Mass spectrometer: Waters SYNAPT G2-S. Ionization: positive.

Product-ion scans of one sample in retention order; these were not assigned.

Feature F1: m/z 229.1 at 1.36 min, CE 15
mz,intensity
51.1,100
107.2,12
110.1,16
117.7,17
139.6,18
172.1,23
185.1,53

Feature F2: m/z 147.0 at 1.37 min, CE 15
mz,intensity
51.7,54
59.4,37
60.6,44
62.6,46
65.8,63
70.7,45
72.3,100
83.4,49
95.7,76
121.7,63
122.3,73
132.7,78
143.0,71

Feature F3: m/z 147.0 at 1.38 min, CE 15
mz,intensity
81.2,100
107.1,35

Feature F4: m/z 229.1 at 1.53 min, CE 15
mz,intensity
64.8,49
76.6,48
87.5,37
88.9,37
102.0,34
117.9,28
119.2,29
127.5,32
131.2,45
132.5,100
133.6,77
136.6,26
140.2,31
160.9,29
162.6,37
175.1,60
178.1,32
180.3,43
185.7,29
209.0,29
218.7,40
219.1,27

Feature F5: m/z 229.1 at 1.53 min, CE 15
mz,intensity
89.5,40
118.0,56
134.5,33
195.1,50
201.0,100

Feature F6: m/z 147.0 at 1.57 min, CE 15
mz,intensity
50.2,26
50.5,31
60.7,30
66.5,25
67.2,26
72.1,29
76.9,100
78.7,35
84.3,38
91.4,25
94.4,55
97.5,29
107.1,26
109.8,30
115.0,35
116.7,32
117.3,57
127.2,35
130.0,31
131.8,30
140.9,71
141.0,43

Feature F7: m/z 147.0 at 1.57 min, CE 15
mz,intensity
114.5,90
135.7,100

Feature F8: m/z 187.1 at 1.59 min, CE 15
mz,intensity
51.3,35
74.5,35
75.3,100
80.3,55
95.6,54
115.7,31
117.8,35
118.0,70
124.1,53
125.1,51
128.6,40
131.6,55
135.9,35
144.1,65
147.0,74
147.4,34
152.1,39
156.6,33
163.1,35
173.6,51
182.3,39
183.0,62

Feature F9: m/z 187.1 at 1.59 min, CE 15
mz,intensity
69.0,47
90.7,15
105.1,18
124.1,74
125.1,14
127.0,25
147.0,76
147.0,19
147.8,12
148.0,12
152.1,19
156.8,11
157.1,20
160.8,94
162.8,17
171.0,16
178.2,39
180.5,11
187.1,100

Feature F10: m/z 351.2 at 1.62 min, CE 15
mz,intensity
71.2,28
86.1,49
112.1,69
119.3,31
125.6,26
161.1,25
168.1,65
169.1,29
169.4,36
184.7,40
207.7,26
221.1,32
222.7,34
226.5,26
236.7,46
241.7,27
252.7,36
274.1,29
306.1,100
307.1,34
308.2,33
351.2,86

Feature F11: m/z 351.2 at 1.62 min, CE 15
mz,intensity
69.0,22
114.7,34
135.5,26
140.0,20
166.4,21
168.1,66
186.1,18
203.8,24
211.4,38
217.0,49
227.9,19
233.0,28
240.0,37
242.7,34
283.3,18
306.1,41
306.1,31
308.1,37
313.1,24
337.7,24
351.2,20
351.2,100

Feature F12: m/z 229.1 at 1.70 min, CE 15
mz,intensity
59.4,77
66.8,43
70.7,71
72.6,76
75.0,77
83.4,77
93.4,44
114.0,74
127.0,74
128.7,47
136.0,41
137.5,44
143.1,44
143.2,51
155.6,54
164.1,60
170.6,59
190.2,100
198.8,51
201.1,54
215.2,47
226.7,56
